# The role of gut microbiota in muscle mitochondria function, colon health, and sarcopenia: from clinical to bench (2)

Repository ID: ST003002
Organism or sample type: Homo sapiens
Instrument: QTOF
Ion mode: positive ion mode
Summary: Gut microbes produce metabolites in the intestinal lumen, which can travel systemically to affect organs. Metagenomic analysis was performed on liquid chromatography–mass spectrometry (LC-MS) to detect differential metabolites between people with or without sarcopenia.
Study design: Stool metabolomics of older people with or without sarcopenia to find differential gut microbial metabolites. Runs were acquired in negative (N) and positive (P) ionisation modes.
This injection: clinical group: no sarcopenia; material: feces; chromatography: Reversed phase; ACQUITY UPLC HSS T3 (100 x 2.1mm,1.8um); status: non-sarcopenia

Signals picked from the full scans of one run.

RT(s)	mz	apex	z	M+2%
60	160.134	3.9e5	1	-
60	101.060	5.0e3	-	-
60	79.022	4.6e5	1	3
60	146.155	6.7e4	1	-
60	251.975	5.2e3	1	-
61	90.483	2.7e3	-	-
61	192.962	2.1e3	-	-
61	179.147	8.5e3	1	-
61	108.081	7.9e3	1	-
61	58.988	2.4e3	-	-
62	86.097	2.1e4	1	-
62	152.107	2.9e3	-	-
62	171.149	2.3e3	-	-
62	145.133	1.6e3	-	-
63	194.118	8.8e3	1	-
63	101.004	3.2e3	-	-
63	152.071	1.8e3	-	-
64	196.133	1.4e3	-	-
65	139.050	7.8e3	1	-
65	157.134	5.1e3	1	-
65	124.076	1.4e4	1	-
66	160.109	2.2e3	-	-
66	204.102	1.6e3	-	-
66	230.187	7.5e3	1	-
66	96.045	3.2e3	-	-
67	189.124	2.5e3	-	-
67	124.040	1.7e4	-	-
67	182.081	1.1e4	1	-
67	226.108	7.0e3	1	-
67	136.076	6.6e3	1	-
67	226.144	5.4e3	-	-
67	150.058	3.5e3	-	-
67	219.134	2.9e3	-	-
67	154.087	2.8e3	-	-
67	168.102	2.3e3	-	-
67	204.134	2.1e3	-	-
67	168.065	1.5e3	-	-
67	224.128	1.5e3	-	-
67	133.032	1.4e3	-	-
68	137.046	3.0e4	1	-
68	136.062	6.6e3	-	-
68	112.050	4.1e3	-	-
68	230.114	2.9e3	-	-
68	165.055	2.7e3	-	-
68	166.123	1.9e3	-	-
68	159.028	1.8e3	-	-
68	200.102	1.8e3	-	-
68	215.139	1.6e3	-	-
68	152.057	1.4e3	-	-
68	227.140	1.4e3	-	-
68	70.066	1.4e3	-	-
68	220.119	1.5e4	1	-
68	69.070	1.9e3	-	-
69	166.087	6.3e3	1	-
69	233.150	2.2e3	-	-
69	186.124	1.5e3	-	-
70	180.102	6.3e4	1	-
70	165.131	5.5e3	-	-
70	164.107	3.0e3	1	-
70	247.129	1.6e3	-	-
70	153.035	2.1e4	1	-
70	125.040	7.1e3	-	-
70	163.075	3.9e3	-	-
70	97.045	3.2e3	-	-
70	170.062	2.9e3	-	-
71	224.091	1.4e3	-	-
72	86.097	8.1e4	1	-
72	132.102	6.7e4	1	-
72	159.149	7.3e3	-	-
72	150.091	1.9e3	-	-
72	230.070	1.9e3	-	-
73	122.097	2.2e4	1	-
73	228.160	1.5e4	1	-
73	140.071	1.5e3	-	-
73	202.144	1.2e4	1	-
73	128.107	2.1e3	-	-
73	107.073	1.4e3	-	-
74	209.129	1.5e3	-	-
75	161.007	3.1e3	-	-
75	174.124	1.8e3	-	-
75	261.144	1.4e3	1	-
75	240.087	3.6e3	1	-
75	178.089	3.3e3	-	-
76	274.107	6.9e3	1	-
76	196.097	5.8e3	-	-
76	210.135	2.6e3	1	-
76	217.155	1.9e3	-	-
76	234.135	1.4e3	-	-
76	222.112	1.7e3	-	-
77	137.046	2.1e4	1	-
77	189.043	4.4e3	-	-
77	307.044	2.1e3	-	-
77	269.088	1.9e3	-	-
78	264.109	8.8e3	1	4
78	291.070	2.9e3	1	-
78	208.096	1.5e3	-	-
79	156.114	2.5e3	-	-
79	185.092	1.9e3	-	-
79	152.057	1.6e3	-	-
79	244.202	2.2e3	-	-
79	203.139	2.2e3	-	-
81	210.112	5.8e3	1	-
82	159.149	5.3e3	-	-
83	230.102	2.3e3	-	-
84	194.081	2.3e3	-	-
84	111.044	2.0e3	-	-
84	123.055	1.5e3	-	-
85	229.118	2.6e3	1	-
85	182.091	1.5e3	-	-
85	86.061	2.1e3	-	-
86	217.155	6.3e3	1	-
87	137.046	1.3e4	1	2
88	186.149	3.2e3	1	-
89	434.189	2.1e4	1	6
89	166.087	1.5e3	-	-
89	152.057	3.2e3	-	-
89	188.107	2.1e3	-	-
89	152.107	1.5e3	-	-
90	228.160	6.7e3	1	-
92	174.149	2.3e3	-	-
93	204.102	5.6e3	1	-
93	190.945	1.8e3	-	-
95	245.161	2.9e3	1	-
95	219.134	2.6e3	1	-
95	138.092	5.2e3	-	-
96	121.065	9.2e3	1	-
96	131.950	1.4e3	-	-
98	150.091	1.9e3	1	-
98	173.961	1.2e4	-	-
98	180.102	1.9e3	-	-
99	199.108	4.0e3	1	-
99	172.977	2.0e3	-	-
100	98.976	5.0e4	-	-
100	140.002	5.8e3	-	-
100	114.948	7.4e3	-	-
100	142.062	3.9e3	-	-
100	214.987	2.9e3	1	-
100	124.024	2.7e3	-	-
100	101.950	2.3e3	-	-
101	155.975	5.2e3	1	-
101	72.938	3.6e3	-	-
101	157.018	3.4e3	-	-
102	272.186	2.5e3	-	-
102	150.055	1.8e3	-	-
102	224.091	1.6e3	-	-
102	268.104	5.5e4	1	1
102	136.062	8.4e3	-	-
102	203.139	5.0e3	1	-
103	170.997	2.3e3	-	-
103	132.102	2.2e3	-	-
104	189.124	2.7e3	-	-
104	86.097	2.5e3	-	-
104	233.150	4.4e3	1	-
104	159.113	1.9e3	-	-
104	203.058	1.8e3	-	-
105	147.048	5.2e3	1	-
105	295.165	2.1e3	1	-
105	187.040	1.7e3	-	-
105	119.053	1.4e3	-	-
106	158.997	3.4e3	-	-
106	88.076	2.1e3	-	-
106	244.202	2.1e3	-	-
106	238.107	2.0e3	-	-
107	173.129	1.4e3	-	-
107	173.165	4.4e3	1	-
107	243.134	1.4e3	-	-
108	252.109	1.6e4	-	-
108	136.062	9.1e3	1	-
108	253.116	2.6e3	-	-
108	178.123	2.2e3	-	-
109	120.081	1.2e5	1	-
109	166.087	9.6e4	1	-
109	103.055	9.1e3	1	-
109	131.049	3.7e3	1	-
109	77.039	2.8e3	-	-
109	260.160	2.7e3	1	-
109	264.054	2.4e3	1	-
109	107.049	2.4e3	-	-
109	149.060	1.4e3	-	-
110	150.091	2.4e3	-	-
110	282.120	1.3e3	-	-
111	272.186	2.0e4	1	-
111	189.124	3.2e3	-	-
111	227.103	2.5e3	-	-
112	127.050	2.5e3	-	-
113	233.150	5.5e3	1	-
113	228.160	1.4e3	-	-
113	169.097	2.9e3	-	-
114	154.050	4.4e3	1	-
114	203.139	3.3e3	-	-
115	231.084	1.7e3	-	-
115	281.149	1.4e3	-	-
115	203.118	1.6e3	1	-
116	197.042	7.1e3	-	-
116	111.044	5.0e3	1	-
116	213.007	1.7e3	-	-
116	157.050	1.5e3	-	-
117	260.092	3.7e3	1	-
117	180.102	2.1e3	-	-
118	100.076	7.0e4	1	-
118	213.124	6.8e3	1	-
118	122.057	2.3e3	-	-
118	198.044	1.7e3	-	-
118	264.133	1.4e3	-	-
119	304.165	1.8e3	-	-
120	159.149	2.4e3	1	-
121	231.170	1.2e4	1	-
121	142.123	2.8e3	-	-
121	86.097	2.3e3	-	-
122	217.105	1.0e4	1	-
122	195.122	5.6e3	1	-
122	211.108	2.8e3	-	-
122	182.079	1.8e3	-	-
122	170.997	1.7e3	-	-
123	220.118	2.6e4	1	-
123	242.100	1.1e4	1	-
123	196.097	2.8e3	-	-
124	81.034	1.4e3	-	-
125	144.102	1.9e3	-	-
126	295.165	2.2e3	1	-
127	218.081	1.7e3	-	-
128	271.081	1.5e3	-	-
129	181.072	1.8e3	-	-
130	244.097	7.5e3	1	-
130	86.097	2.8e3	-	-
130	213.098	1.6e3	-	-
131	231.170	4.9e4	1	-
131	72.081	2.8e3	-	-
131	253.152	2.1e3	-	-
131	238.071	2.0e3	-	-
131	174.092	8.2e3	1	-
131	173.165	2.5e3	-	-
131	258.218	1.7e3	-	-
132	274.107	2.1e3	1	-
133	230.118	1.3e4	1	-
134	229.155	3.0e3	1	-
134	302.138	2.0e3	1	-
135	225.123	1.6e3	-	-
135	258.112	1.4e3	1	-
135	188.067	3.0e3	-	-
135	245.089	1.5e3	-	-
136	185.128	2.0e3	-	-
136	282.120	2.4e3	-	-
139	216.102	4.6e3	1	-
139	275.110	2.8e3	-	-
140	130.065	3.6e3	1	-
141	192.096	5.2e3	-	-
141	193.102	3.0e3	-	-
142	210.129	5.5e3	1	-
143	261.131	4.8e4	1	-
143	239.149	3.1e4	1	-
143	188.070	6.5e3	1	-
143	205.097	4.0e3	1	-
143	256.176	3.0e3	-	-
143	277.106	3.0e3	1	-
144	231.170	9.1e3	1	-
144	293.159	1.6e3	-	-
146	200.047	1.0e4	1	27
146	154.042	7.4e3	1	30
147	310.151	1.8e3	1	-
147	293.063	2.7e3	1	-
147	209.129	2.4e3	-	-
148	271.081	3.5e3	1	-
149	181.072	2.0e3	-	-
152	279.170	1.4e3	-	-
152	100.076	1.4e3	-	-
153	265.155	2.7e3	-	-
154	284.186	4.0e3	1	-
154	228.123	1.8e3	-	-
156	267.134	1.7e3	1	-
157	319.136	3.3e3	-	-
157	314.181	1.5e3	-	-
157	245.186	6.4e3	1	-
159	210.112	1.7e3	-	-
159	272.233	1.5e3	-	-
159	320.196	1.4e3	-	-
160	305.157	5.6e4	1	1
160	300.202	2.9e4	1	-
160	283.175	2.3e4	1	1
160	321.131	4.1e3	1	-
160	246.080	3.1e3	-	-
160	254.175	1.5e3	-	-
161	319.151	3.2e3	1	-
161	248.114	2.5e3	-	-
162	295.165	2.5e3	1	-
162	272.186	2.4e3	1	-
163	268.154	2.0e4	1	-
164	257.186	2.9e3	1	-
164	371.265	1.8e3	-	-
165	244.133	3.3e3	1	-
165	114.091	4.0e3	-	-
165	147.048	1.4e3	-	-
165	86.097	1.4e3	-	-
166	245.186	9.9e3	1	-
166	210.112	6.1e3	-	-
167	173.165	2.6e3	-	-
167	156.139	1.9e3	-	-
168	144.081	6.8e3	1	-
169	196.097	3.9e3	1	-
170	256.192	5.5e5	1	1
170	238.180	2.6e3	-	-
170	130.159	1.8e3	-	-
173	365.157	2.8e3	1	-
173	344.228	3.4e4	1	-
173	349.183	2.5e4	1	2
173	327.201	6.4e3	1	-
174	291.171	1.5e3	-	-
175	160.076	1.1e4	1	-
175	234.133	7.2e3	1	-
175	256.116	3.4e3	-	-
175	130.065	1.5e3	-	-
176	188.107	2.1e3	1	-
177	187.180	1.4e3	-	-
178	266.175	1.8e3	-	-
179	245.186	7.5e3	1	-
179	195.088	6.8e3	1	-
180	279.170	1.4e3	-	-
180	269.148	2.1e3	-	-
182	173.096	7.2e3	1	-
182	191.107	6.2e3	1	-
182	209.117	2.6e3	-	-
182	225.122	2.5e3	-	-
182	145.065	1.9e3	-	-
182	281.149	1.5e3	-	-
182	110.065	1.1e4	1	-
182	185.097	2.5e3	-	-
182	82.071	2.1e3	-	-
184	229.097	2.1e3	-	-
184	388.254	2.2e4	1	2
184	393.210	1.1e4	1	-
184	231.113	5.7e3	1	-
184	158.096	2.2e3	-	-
184	371.227	1.9e3	-	-
184	409.183	1.9e3	-	-
185	127.007	1.9e3	-	-
185	194.154	1.6e3	-	-
186	279.170	1.5e3	-	-
190	244.097	2.2e3	-	-
190	231.113	1.8e3	1	-
190	314.150	1.7e3	1	-
194	432.280	1.5e4	1	-
194	437.235	6.2e3	1	-
194	158.118	1.6e3	-	-
196	258.207	2.3e4	1	-
197	309.181	1.5e3	-	-
199	86.097	4.0e4	1	-
199	235.182	8.3e5	1	1
199	257.163	2.8e3	-	-
201	170.117	1.7e3	-	-
202	188.128	1.4e3	-	-
203	476.306	9.3e3	1	-
203	481.261	3.6e3	1	-
206	183.093	1.9e3	1	-
210	239.119	3.9e3	1	-
210	144.081	1.8e3	-	-
210	377.156	1.8e3	1	-
211	520.332	5.8e3	1	-
211	525.287	2.2e3	1	-
211	245.186	1.8e3	-	-
211	267.120	5.8e3	1	-
211	209.117	2.3e3	-	-
211	227.128	2.1e3	-	-
211	121.101	2.1e3	-	-
212	146.060	1.4e3	-	-
216	305.150	1.9e3	1	-
216	208.097	1.8e3	-	-
217	268.192	1.4e5	1	1
217	564.358	3.9e3	1	-
217	569.313	1.4e3	-	-
218	408.191	1.9e3	1	-
220	170.117	3.6e3	1	-
220	188.128	2.1e3	-	-
220	156.102	1.6e3	-	-
222	225.111	1.3e3	-	-
222	265.105	2.4e3	-	-
224	608.384	2.2e3	1	-
225	333.166	1.8e3	1	-
227	251.175	2.5e3	1	-
227	292.140	3.8e3	-	-
229	148.076	1.5e3	-	-
229	652.409	1.4e3	-	-
232	291.125	2.8e3	-	-
233	134.060	4.6e3	1	-
233	241.147	1.6e3	-	-
233	232.028	1.4e3	-	-
234	235.108	7.1e3	1	-
234	257.090	5.4e3	1	-
234	309.181	2.7e3	1	-
234	211.133	2.6e3	-	-
236	339.190	1.4e3	1	-
236	404.170	1.9e4	1	3
239	325.175	2.9e3	1	-
240	238.107	3.9e3	-	-
240	347.157	2.0e3	1	-
240	164.070	1.8e3	-	-
240	182.081	1.4e3	-	-
241	242.211	1.6e3	-	-
242	388.186	1.4e3	1	-
244	146.060	7.8e3	1	-
245	130.065	2.4e3	-	-
